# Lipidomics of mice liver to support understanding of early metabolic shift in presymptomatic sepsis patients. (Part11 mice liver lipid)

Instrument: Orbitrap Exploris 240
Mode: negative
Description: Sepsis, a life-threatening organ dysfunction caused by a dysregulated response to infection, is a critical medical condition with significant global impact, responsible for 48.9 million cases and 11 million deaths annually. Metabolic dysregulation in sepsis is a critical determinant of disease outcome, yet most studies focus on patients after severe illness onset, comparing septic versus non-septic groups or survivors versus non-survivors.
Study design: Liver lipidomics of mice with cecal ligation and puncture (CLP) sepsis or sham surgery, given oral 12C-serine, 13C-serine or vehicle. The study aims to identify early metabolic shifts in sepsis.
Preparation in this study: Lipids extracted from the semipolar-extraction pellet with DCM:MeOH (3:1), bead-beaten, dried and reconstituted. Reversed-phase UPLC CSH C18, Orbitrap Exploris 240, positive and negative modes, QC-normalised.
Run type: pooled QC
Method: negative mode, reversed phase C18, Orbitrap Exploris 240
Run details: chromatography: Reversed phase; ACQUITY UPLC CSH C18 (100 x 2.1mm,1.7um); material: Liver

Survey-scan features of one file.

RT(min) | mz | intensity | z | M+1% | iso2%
14.45 | 446.906 | 5.1e5 | - | - | -
14.45 | 1026.254 | 5.0e5 | 1 | 77 | 47
14.45 | 878.217 | 3.9e5 | 1 | 61 | -
14.45 | 877.216 | 3.8e5 | - | - | -
14.45 | 362.941 | 2.5e5 | - | - | -
14.45 | 804.197 | 2.2e5 | 1 | 57 | -
14.45 | 1443.240 | 2.2e5 | - | - | -
14.45 | 227.494 | 2.2e5 | - | - | -
14.45 | 349.342 | 2.1e5 | - | - | -
14.45 | 1430.332 | 2.0e5 | 1 | 106 | -
14.45 | 349.592 | 1.8e5 | - | - | -
14.45 | 572.852 | 1.8e5 | - | - | -
14.45 | 227.022 | 1.6e5 | - | - | -
14.46 | 965.194 | 1.0e6 | 1 | 89 | 93
14.46 | 203.087 | 8.5e5 | - | - | -
14.46 | 1264.140 | 3.5e5 | - | - | -
14.46 | 201.071 | 3.0e5 | - | - | -
14.46 | 1025.252 | 3.0e5 | - | - | -
14.46 | 953.232 | 2.8e5 | - | - | -
14.46 | 1382.219 | 2.7e5 | - | - | -
14.46 | 1476.212 | 2.7e5 | - | - | -
14.46 | 951.234 | 2.5e5 | - | - | -
14.46 | 1247.303 | 2.1e5 | - | - | -
14.46 | 248.900 | 1.8e5 | - | - | -
14.46 | 1352.122 | 1.7e5 | - | - | -
14.46 | 1225.132 | 1.6e5 | - | - | -
14.46 | 730.180 | 1.6e5 | - | - | -
14.47 | 1233.257 | 1.5e6 | 1 | 107 | 110
14.47 | 1253.214 | 7.6e5 | 1 | 46 | -
14.47 | 1299.221 | 2.5e5 | - | - | -
14.47 | 1240.143 | 2.5e5 | - | - | -
14.47 | 718.855 | 1.9e5 | - | - | -
14.48 | 1462.205 | 4.6e5 | 1 | 59 | -
14.48 | 1429.328 | 2.7e5 | - | - | -
14.48 | 1009.132 | 1.8e5 | 1 | 92 | -
14.49 | 1477.206 | 3.2e5 | 1 | 95 | 55
14.49 | 1486.229 | 2.8e5 | 1 | 57 | -
14.53 | 1285.194 | 1.0e6 | 1 | 96 | 72
14.53 | 1361.209 | 7.4e5 | 1 | 111 | -
14.54 | 1283.194 | 6.6e5 | 1 | 108 | -
14.54 | 1306.202 | 2.6e5 | - | - | -
14.56 | 684.607 | 2.9e5 | 1 | 56 | 47
14.56 | 1314.200 | 2.6e5 | 1 | 88 | 60
14.56 | 1451.265 | 2.4e5 | 1 | 104 | -
14.56 | 1376.248 | 1.9e5 | 1 | 106 | 70
14.56 | 256.955 | 1.8e5 | - | - | -
14.57 | 1252.215 | 1.4e6 | - | - | -
14.57 | 694.635 | 7.9e5 | 1 | 52 | 17
14.57 | 1374.253 | 2.0e5 | - | - | -
14.57 | 300.902 | 1.8e5 | - | - | -
14.57 | 1119.210 | 1.7e5 | - | - | -
14.57 | 711.625 | 1.7e5 | 1 | 47 | -
14.58 | 1116.212 | 4.1e5 | 1 | 96 | -
14.58 | 650.868 | 2.4e5 | - | - | -
14.59 | 1331.306 | 1.2e6 | 1 | 114 | -
14.59 | 1426.339 | 2.8e5 | 1 | 89 | 69
14.59 | 668.620 | 2.3e5 | - | - | -
14.59 | 1425.337 | 1.9e5 | - | - | -
14.59 | 1259.345 | 1.9e5 | 1 | 119 | 94
14.60 | 1382.301 | 5.5e5 | 1 | 106 | 96
14.60 | 1381.304 | 3.6e5 | - | - | -
14.61 | 1097.201 | 1.2e6 | 1 | 97 | 97
14.61 | 1025.161 | 6.2e5 | 1 | 90 | 85
14.61 | 1225.226 | 5.9e5 | 1 | 76 | 58
14.61 | 1303.240 | 5.7e5 | 1 | 64 | -
14.61 | 1223.228 | 4.5e5 | 1 | 99 | -
14.61 | 1301.244 | 4.1e5 | 1 | 101 | -
14.61 | 1029.160 | 2.3e5 | 1 | 41 | -
14.62 | 210.950 | 1.6e5 | - | - | -
14.63 | 706.636 | 2.1e5 | 1 | 65 | -
14.64 | 697.610 | 2.1e5 | 1 | 65 | -
14.65 | 670.591 | 5.5e5 | 1 | 46 | 37
14.65 | 452.922 | 3.6e5 | - | - | -
14.66 | 1293.225 | 1.7e6 | 1 | 118 | -
14.66 | 310.931 | 6.9e5 | - | - | -
14.66 | 387.097 | 6.2e5 | - | - | -
14.66 | 1099.273 | 3.5e5 | 1 | 101 | 94
14.66 | 368.889 | 3.0e5 | - | - | -
14.66 | 520.910 | 2.7e5 | - | - | -
14.66 | 201.071 | 2.7e5 | - | - | -
14.66 | 388.097 | 2.7e5 | - | - | -
14.66 | 530.867 | 2.2e5 | - | - | -
14.66 | 436.877 | 2.2e5 | - | - | -
14.66 | 1474.121 | 1.9e5 | 1 | 62 | -
14.67 | 240.059 | 1.6e6 | 1 | 8 | -
14.67 | 1175.289 | 1.3e6 | 1 | 65 | 38
14.67 | 241.056 | 1.3e6 | - | - | -
14.67 | 1173.290 | 1.1e6 | 1 | 83 | -
14.67 | 298.047 | 8.1e5 | - | - | -
14.67 | 1482.342 | 5.9e5 | 1 | 136 | -
14.67 | 1470.611 | 5.2e5 | 1 | 116 | -
14.67 | 203.087 | 5.2e5 | - | - | -
14.67 | 1248.308 | 4.1e5 | 1 | 89 | 61
14.67 | 299.043 | 4.1e5 | - | - | -
14.67 | 877.215 | 4.1e5 | 1 | 81 | 68
14.67 | 1381.219 | 3.9e5 | 1 | 80 | -
14.67 | 951.234 | 3.5e5 | - | - | -
14.67 | 1495.364 | 3.5e5 | 1 | 85 | 85
14.67 | 952.234 | 3.5e5 | 1 | 82 | 54
14.67 | 1493.346 | 2.7e5 | 1 | 61 | -
